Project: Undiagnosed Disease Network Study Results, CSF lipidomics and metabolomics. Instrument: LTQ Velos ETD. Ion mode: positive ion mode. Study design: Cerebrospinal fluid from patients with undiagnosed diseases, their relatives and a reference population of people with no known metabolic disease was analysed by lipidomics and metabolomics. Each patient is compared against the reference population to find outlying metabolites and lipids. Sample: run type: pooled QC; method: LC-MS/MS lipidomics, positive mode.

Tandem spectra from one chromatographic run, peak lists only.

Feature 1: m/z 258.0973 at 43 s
241.1709 100
239.7980 75
198.0611 44
186.2214 29
173.0194 19
217.0873 19
215.0254 17
233.2314 16
81.0279 12
99.1047 12

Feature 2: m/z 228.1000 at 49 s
193.1998 100
211.2297 82
210.2407 79
170.1329 64
192.0895 36
175.1807 15
187.1496 13
142.0954 11
153.1221 10
118.8696 8

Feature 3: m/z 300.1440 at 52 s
283.1700 100
282.1173 73
214.8001 32
240.1954 28
254.2298 26
242.0706 24
274.7323 15
240.9666 14
107.9118 13
243.9150 11

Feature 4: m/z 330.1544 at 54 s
186.0814 100
312.3267 70
313.1874 56
258.1643 38
270.2798 35
244.9867 34
207.0920 27
145.1818 26
294.0809 25
311.3454 23

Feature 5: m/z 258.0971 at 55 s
241.1934 100
240.2504 82
186.0781 50
200.0130 48
198.0893 23
216.8812 15
213.9930 14
95.1129 13
216.2348 12
109.0985 8

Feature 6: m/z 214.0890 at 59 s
196.1494 100
197.0391 90
178.1418 45
195.0359 40
168.1869 29
155.0019 29
186.2404 18
95.1253 18
172.9394 16
158.0516 15

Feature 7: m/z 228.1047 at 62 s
193.1206 100
210.1439 47
211.2429 46
175.0875 39
168.0613 26
165.0639 22
95.0901 14
142.1279 13
170.0981 8
200.1307 6

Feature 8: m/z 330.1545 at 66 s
186.0233 100
312.2982 43
313.1459 40
145.1647 40
210.9937 29
244.9528 29
269.9607 24
270.8888 24
256.1565 23
268.2691 22

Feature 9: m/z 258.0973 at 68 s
240.0837 100
241.1967 79
223.2397 49
216.0371 31
198.1048 27
214.9607 26
230.2236 18
200.2037 15
186.0595 13
173.0203 12

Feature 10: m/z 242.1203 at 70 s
224.1548 100
182.0782 99
225.1995 63
183.0984 53
200.9397 50
214.2382 42
200.0902 35
156.9952 30
178.2317 28
81.1009 20

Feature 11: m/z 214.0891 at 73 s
196.1978 100
136.0167 32
172.1461 29
86.0125 28
197.1342 23
172.9287 15
102.0065 12
142.0128 11
99.1194 11
124.0677 10

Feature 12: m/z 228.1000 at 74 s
193.1424 100
210.2041 87
211.1626 61
168.0731 28
200.0819 24
164.9535 24
170.1068 16
187.0399 13
97.1003 11
169.2137 7

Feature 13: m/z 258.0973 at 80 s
240.2217 100
220.0173 83
241.0973 76
216.7853 72
156.1781 27
228.7343 24
188.1635 23
230.1987 23
186.1108 22
141.0167 19

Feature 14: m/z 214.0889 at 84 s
158.1460 100
195.2479 59
137.1118 44
172.0127 44
156.0883 39
170.1057 38
131.1216 31
144.0428 27
100.0355 24
123.0706 21

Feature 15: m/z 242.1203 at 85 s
224.0896 100
182.1594 64
200.0684 24
201.0358 16
225.2084 15
135.1693 15
196.2052 14
150.8544 13
164.1172 11
124.1557 8

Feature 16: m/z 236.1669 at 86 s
104.0534 100
218.1314 15
171.1895 11
159.0912 4

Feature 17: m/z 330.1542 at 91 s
186.2162 100
313.0853 72
312.2263 70
244.9105 62
145.1360 53
272.0414 42
270.0010 38
311.2764 38
258.1696 29
207.1074 28

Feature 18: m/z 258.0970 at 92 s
240.1277 100
216.8285 76
241.2879 62
216.1443 44
168.2156 43
173.1503 38
183.1252 37
215.1108 33
212.0097 22
185.1577 20

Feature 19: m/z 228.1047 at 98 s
211.0911 100
193.2080 38
175.2185 32
210.1369 24
170.2214 16
209.2625 10
192.1892 8
214.2446 6
186.0100 5
194.9518 4

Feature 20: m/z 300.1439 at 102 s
300.1403 100
282.1028 15
283.0799 14
240.9861 7
239.9852 5
256.1700 3
167.9853 3
199.1849 3
264.0850 3
283.7567 3

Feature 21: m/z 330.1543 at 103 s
186.1114 100
312.2385 52
313.1075 38
270.1230 34
272.2240 32
258.0752 25
273.1405 23
256.0412 20
245.0564 20
294.3033 19

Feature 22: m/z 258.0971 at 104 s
241.1640 100
240.1880 40
200.0317 27
222.1575 23
216.9545 22
223.2281 19
160.0649 19
186.1356 18
183.1833 16
199.1920 10

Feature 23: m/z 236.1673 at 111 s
104.0697 100
218.2085 15
171.0533 15
159.1485 7

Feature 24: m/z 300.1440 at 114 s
283.2346 100
282.0908 71
258.0295 26
240.8841 21
240.1287 17
242.0241 16
107.9988 14
256.1261 13
254.0295 11
281.3189 11

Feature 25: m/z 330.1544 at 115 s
330.1508 100
186.0617 11
312.2523 10
271.0620 6
313.0846 5
244.8930 4
270.1090 4
258.0750 4
293.9963 3
256.2065 3

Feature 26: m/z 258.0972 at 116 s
241.2482 100
216.2532 85
198.9943 70
187.1796 61
199.9217 55
216.9732 54
84.1180 53
197.9782 48
183.2142 40
221.1004 38

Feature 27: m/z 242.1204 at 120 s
182.0906 100
224.0892 100
183.0303 40
200.9526 38
143.0658 37
216.0732 26
152.1940 16
200.1541 16
157.0311 15
196.2323 14

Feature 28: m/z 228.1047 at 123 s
193.1475 100
210.1031 63
169.1557 36
171.0570 23
135.9911 18
182.0588 16
175.1605 15
200.0440 15
187.1100 14
100.0849 9

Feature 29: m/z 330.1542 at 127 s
313.1784 100
186.0847 81
312.1042 66
270.0346 61
207.1405 37
270.8607 26
244.8824 26
256.2194 25
321.1802 23
322.0614 20

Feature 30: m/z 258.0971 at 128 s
240.1874 100
241.1437 54
197.9662 20
215.1742 16
223.2267 15
214.0010 14
215.9749 13
222.1833 11
198.8849 11
220.0942 11

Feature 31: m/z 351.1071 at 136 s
210.1212 100
333.2725 70
331.3186 68
332.3645 66
211.1290 65
293.1204 59
218.2455 56
171.1591 42
192.1855 19
163.1785 18

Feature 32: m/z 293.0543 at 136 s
215.0417 100
260.9933 94
274.9848 55
197.0401 39
242.9550 14

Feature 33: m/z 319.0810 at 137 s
300.2181 100
272.2383 68
199.1542 61
310.3460 55
301.2701 51
299.2977 38
271.2302 32
133.1005 29
134.1352 24
287.1662 23

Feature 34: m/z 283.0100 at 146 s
177.1518 100
133.0322 91
89.0849 64
195.0646 19
239.2133 17
266.0921 16
265.2142 14
221.1681 13
150.1299 4
223.0929 4

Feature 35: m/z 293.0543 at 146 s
260.9972 100
215.0379 99
275.0326 60
197.0372 41
242.9874 14

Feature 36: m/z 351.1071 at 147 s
210.0983 100
238.0007 94
268.9591 94
236.9720 89
332.3344 32
333.2295 30
211.1505 29
304.3456 18
137.0545 16
135.9944 16

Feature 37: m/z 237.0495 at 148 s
204.9946 100
119.0051 21
219.1468 7
159.1134 5
104.0646 4

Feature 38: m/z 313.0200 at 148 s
231.1450 100
238.2668 94
281.1630 83
295.2132 72
237.1670 55
269.0222 43
181.1291 43
190.1344 40
226.9907 39
255.1429 37

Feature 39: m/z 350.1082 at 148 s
236.9738 100
210.1153 17
136.0681 16
173.0785 12
331.3230 6
332.3380 5

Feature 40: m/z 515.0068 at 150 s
186.9952 100
268.9983 49
104.9920 34

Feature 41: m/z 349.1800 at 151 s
173.1104 100
340.3905 81
177.1414 33
209.1922 18
317.2578 18
331.1920 17
210.1928 13
327.6915 13
191.1930 9
273.1903 9

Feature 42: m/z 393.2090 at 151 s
393.2142 100
384.3965 46
229.0078 21
337.1472 13
311.1076 10
371.7628 5
385.2093 2
318.3512 2
375.1777 2
351.3973 2

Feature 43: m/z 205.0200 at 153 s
172.0593 100
148.9313 36
172.9799 26
131.1468 21
188.0758 19
159.1559 13
162.1805 6
145.0889 6
104.9550 5

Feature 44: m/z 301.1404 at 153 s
301.1447 100
237.0497 8
219.0968 4
245.0782 2
137.0379 1
166.0838 1
172.0953 1
258.1307 1
241.1156 1
255.1127 1

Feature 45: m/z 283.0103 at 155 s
177.1109 100
133.1438 96
265.1262 28
239.2494 18
195.0537 17
221.2216 14
266.0981 8
251.1748 6
223.1735 4
207.2053 4

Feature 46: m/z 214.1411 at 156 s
151.1830 100
153.1319 57
196.2215 49
150.0882 29
113.0767 14
141.0889 10
168.0986 10
155.1929 6
181.0429 4
186.0730 4

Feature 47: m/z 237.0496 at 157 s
204.9699 100
118.9806 18
219.1933 13
163.1561 8
192.1393 6
162.0787 4
173.1848 3
177.1230 3
149.0220 3

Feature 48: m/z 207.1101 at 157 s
121.1327 100
164.0990 87
189.1770 51
126.8927 43
132.1100 35
149.1867 31
189.8903 31
179.0448 27
142.9903 23
145.1215 22

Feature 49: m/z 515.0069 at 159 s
186.9952 100
268.9982 48
104.9920 33

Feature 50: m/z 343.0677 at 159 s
311.0515 100
198.0475 92
137.9995 15
197.1649 12
300.9850 11
268.0848 11
261.0662 8
241.0927 5
325.1754 5
211.0779 4

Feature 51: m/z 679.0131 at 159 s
268.9983 100
186.9953 49
104.9919 11

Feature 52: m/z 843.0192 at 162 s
678.9875 100
760.9486 42
514.9550 24
596.9827 6
677.7397 4

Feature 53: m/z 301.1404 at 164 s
301.1448 100
237.0496 3
174.1485 2
196.1304 2
245.0778 2
128.9532 2
269.1460 1
219.0966 1

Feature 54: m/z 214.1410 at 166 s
151.1626 100
196.1431 70
197.1961 38
158.0502 32
195.1714 22
182.0244 16
114.0236 10
81.0567 9
181.1272 9
116.0550 9

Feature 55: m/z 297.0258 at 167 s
215.0343 100
279.1636 79
280.1357 61
265.1166 20
221.1882 17
237.1554 11
222.1697 10
179.0834 9
267.1501 8
233.1719 8

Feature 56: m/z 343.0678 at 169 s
310.9563 100
343.0675 42
198.0307 27
325.1990 8
260.8659 6
210.9982 5
255.1399 5
138.0735 4
326.1754 4
197.0842 4

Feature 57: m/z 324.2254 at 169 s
249.1934 100
324.2254 80

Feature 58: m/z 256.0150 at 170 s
237.2465 100
239.1707 94
238.2044 87
223.0526 71
180.2000 55
213.2303 55
224.0928 50
195.1956 36
227.2889 32
183.2230 30

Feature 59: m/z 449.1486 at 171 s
393.0861 100
337.0234 55
449.1475 19
260.9923 8

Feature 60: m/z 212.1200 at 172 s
194.1298 100
161.0304 36
183.2346 33
195.0429 26
193.1834 23
69.9620 21
126.1006 20
171.1429 17
154.9976 16
168.1013 15

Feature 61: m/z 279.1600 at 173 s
146.0634 100
149.0232 52
174.1488 23
219.1096 6

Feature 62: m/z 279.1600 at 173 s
205.0096 100
146.0314 33
149.0279 20
174.1455 9
261.2228 8
247.1085 4
251.2078 3
233.1984 3

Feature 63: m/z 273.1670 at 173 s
133.0829 100
273.1672 63
114.0661 4

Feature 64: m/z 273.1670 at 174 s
133.0762 100
255.2310 27
227.2574 12
114.0056 4
241.1167 3
90.0359 3

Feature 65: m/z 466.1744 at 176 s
393.0859 100
337.0236 22
449.1488 9

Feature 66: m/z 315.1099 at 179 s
297.1009 100
255.1172 40
269.2493 37
283.2090 29
165.0840 23
279.2186 18
187.1803 18
296.1759 16
298.1760 16
257.1806 12

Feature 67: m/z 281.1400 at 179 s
221.1218 100
220.1159 45
206.1110 21
205.1050 18
249.1168 12
189.0959 7
188.0897 7
248.1106 5
281.1436 5
163.0943 3

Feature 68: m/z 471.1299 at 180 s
453.2235 100
454.3869 37
452.3954 28
439.2780 26
413.1397 25
411.1069 22
462.8394 17
428.2294 17
435.2375 15
462.1290 15

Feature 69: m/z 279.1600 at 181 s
146.0633 100
174.1486 25
149.0231 24
219.1097 4

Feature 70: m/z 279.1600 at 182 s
205.0104 100
146.0050 97
174.1590 25
149.0009 23
261.1710 7
247.1702 7
204.1754 5
219.1418 3

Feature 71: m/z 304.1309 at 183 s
286.2703 100
287.2301 39
271.2796 30
145.1679 19
272.2515 19
244.1568 18
261.1902 15
140.1684 12
243.2332 11
143.0991 11

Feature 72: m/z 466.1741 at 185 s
393.0858 100
337.0232 20
449.1479 11

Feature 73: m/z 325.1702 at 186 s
325.1672 100
262.0485 68
280.1202 62
307.1302 27
109.0864 13
265.1627 8
262.7504 5
267.1429 4
291.1967 3
116.1545 3

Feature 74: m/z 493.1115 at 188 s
493.1077 100
475.3126 11
433.1493 8
484.9154 7
421.7476 7
474.2726 5
435.1284 4
483.8962 3
409.0603 3
437.1617 3

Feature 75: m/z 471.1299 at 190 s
453.3498 100
439.3406 31
454.3498 30
411.0578 21
452.6815 19
366.3434 12
381.2772 12
365.3415 11
413.1618 10
409.9175 10

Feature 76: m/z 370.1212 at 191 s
322.1071 100
311.2360 77
338.0630 45
312.2559 42
294.0865 15
353.2241 15
352.2411 10
156.1686 9
281.1202 7
167.1029 6

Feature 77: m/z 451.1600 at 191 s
331.1300 100
395.1010 94
387.1929 55
433.1536 51
377.0909 43
451.1632 40
165.0310 16
339.0392 14
369.1821 8
231.0779 8

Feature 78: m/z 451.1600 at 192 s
395.1134 100
387.1935 54
433.1236 46
394.2592 4
331.1108 4

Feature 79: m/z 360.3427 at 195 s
145.0709 100
246.2804 81
136.8379 77
320.1636 74
146.8382 73
307.9063 72
128.1358 66

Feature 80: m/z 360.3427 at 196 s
302.2768 100
343.2275 18
342.2314 13
301.1785 10
328.3354 8
300.0608 6
325.1276 5
317.2271 3

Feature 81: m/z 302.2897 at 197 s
145.0716 100
143.0814 44
162.0981 9
144.0654 5
270.2642 3

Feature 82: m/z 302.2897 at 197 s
285.1821 100
145.0745 46
270.2578 34
143.0706 28

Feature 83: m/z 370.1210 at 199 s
322.1661 100
338.0869 42
311.3273 14
294.1334 13
312.2826 6
167.1562 5
353.2011 5
156.0798 5
352.1878 5
150.0747 3

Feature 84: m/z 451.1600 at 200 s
331.1299 100
395.1010 95
387.1927 55
433.1535 53
377.0909 44
451.1637 42
165.0310 16
339.0390 13
231.0777 8
369.1821 8

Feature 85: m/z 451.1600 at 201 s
395.0810 100
387.1339 52
433.1486 47
394.4631 5
331.1346 4

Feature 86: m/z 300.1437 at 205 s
268.2227 100
283.1387 76
282.2166 73
237.1642 70
264.2374 39
240.2446 27
241.1469 17
160.1204 16
243.1357 14
174.1460 12

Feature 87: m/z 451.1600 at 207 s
331.1300 100
395.1011 93
387.1929 55
433.1536 52
377.0909 43
451.1638 42
165.0310 17
339.0391 13
369.1821 8
231.0780 8

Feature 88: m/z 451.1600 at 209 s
395.0354 100
387.1140 54
433.0956 45
394.3826 5
331.1649 4

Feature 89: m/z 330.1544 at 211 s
312.2542 100
313.1579 63
270.1441 58
186.0049 37
311.2820 27
258.2646 22
301.7949 21
254.1529 19
269.2459 15
272.1075 14

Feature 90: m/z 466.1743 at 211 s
434.1560 100
332.1330 81
388.1958 58
378.0935 36
331.1299 32
466.1800 20
410.1200 17
370.1848 15
377.0907 15
448.1716 9

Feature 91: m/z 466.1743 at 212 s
449.0945 100
434.1140 35
388.1724 23
410.0723 23
448.3990 11
409.1099 7
433.2429 5
449.7220 3

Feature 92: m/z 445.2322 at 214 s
300.1447 100
271.2046 71
329.1173 53
316.1801 51
341.0143 40
145.1038 40
183.9306 34
104.8942 33
255.0082 32
91.0425 30

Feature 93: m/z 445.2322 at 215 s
428.2745 100
429.0987 56
427.2253 55
385.0092 28
387.1302 22
436.8489 16
271.2466 15
399.3997 14
333.0669 8
413.2101 8

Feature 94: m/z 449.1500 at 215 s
393.0850 100
337.0231 35
449.1437 24
260.9921 11
392.1102 6
269.1300 4

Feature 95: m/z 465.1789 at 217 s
433.0936 100
387.1618 69
409.0930 49
331.0954 4
377.0591 3

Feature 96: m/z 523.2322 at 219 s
465.2596 100
505.2451 18
514.2884 17
463.0877 16
458.9150 9
506.1052 7
487.0351 7
514.9897 6
415.5004 6
443.9225 6

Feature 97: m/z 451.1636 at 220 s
395.1024 100
387.1747 52
433.1311 46
394.2574 4
331.0960 4

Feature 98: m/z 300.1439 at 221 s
282.1196 100
160.1603 89
283.1734 83
258.1117 26
132.0430 22
268.3006 21
230.2789 20
254.1839 19
242.1045 18
272.2787 15

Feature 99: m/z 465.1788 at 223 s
433.0750 100
387.1338 65
409.0433 38
331.0907 4

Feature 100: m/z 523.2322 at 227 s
465.1531 100
523.2297 19
505.2982 11
458.6834 10
514.2607 10
515.0085 6
506.1319 6
415.2128 6
463.3083 5
444.9368 4

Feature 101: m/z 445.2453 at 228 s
428.2907 100
427.2874 57
429.0405 23
271.1697 22
399.3928 6
385.1283 4
413.2503 4
409.2329 3

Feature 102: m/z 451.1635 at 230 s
395.0726 100
387.1631 51
433.1043 47
394.2511 5
331.0914 4

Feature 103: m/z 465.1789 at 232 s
433.0877 100
387.1320 64
409.0234 40
331.0730 5
433.6935 3

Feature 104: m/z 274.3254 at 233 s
134.1334 100
274.3255 22
256.3152 19

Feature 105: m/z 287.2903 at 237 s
147.0686 100
287.2874 31
128.0721 15
269.1344 13
104.1196 10
201.0802 6
202.0882 6

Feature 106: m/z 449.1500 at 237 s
393.0836 100
337.0233 62
260.9923 21
392.1097 16

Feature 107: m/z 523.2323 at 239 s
465.2248 100
514.7977 42
463.2322 12
505.3903 10
506.2164 6
467.2656 4

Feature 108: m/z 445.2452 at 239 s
428.3304 100
427.3827 49
429.1257 29
384.9735 14
386.8141 9
426.4930 7
409.2575 7
389.2728 6
355.3521 5
393.1690 4

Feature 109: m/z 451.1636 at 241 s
395.0523 100
387.1328 52
433.1193 45
394.2566 6
331.1040 4
434.0841 4

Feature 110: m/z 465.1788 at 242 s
433.1341 100
387.1735 66
409.1349 47
331.1057 5
377.1465 3

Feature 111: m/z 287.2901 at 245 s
147.0857 100
128.0607 12
104.0682 10

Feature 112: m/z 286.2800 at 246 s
147.0781 100
201.0353 19
104.0381 11
128.1487 10
146.1091 8

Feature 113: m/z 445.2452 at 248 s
428.3118 100
427.2575 55
429.0676 21
409.3044 6
387.1645 3
426.1694 3

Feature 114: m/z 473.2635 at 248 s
467.3720 100
425.4077 59
409.2360 12
455.2829 9
456.3201 8
461.7629 7
413.2281 6
415.1336 5
426.1543 4
419.8058 4

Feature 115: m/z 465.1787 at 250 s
433.1252 100
387.1749 65
409.0858 38
331.1753 4
408.3958 3

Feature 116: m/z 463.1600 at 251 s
407.1015 100
463.1647 33
351.0391 20
275.0076 12

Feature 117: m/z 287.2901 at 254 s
147.0521 100
269.1334 22
128.1318 13
104.0478 9
259.2160 5
245.2686 4

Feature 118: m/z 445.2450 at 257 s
429.0873 100
428.2263 99
427.3441 72
389.1618 14
387.3769 13
285.1753 7
330.2835 5
369.0518 5
206.1611 5
399.3271 5
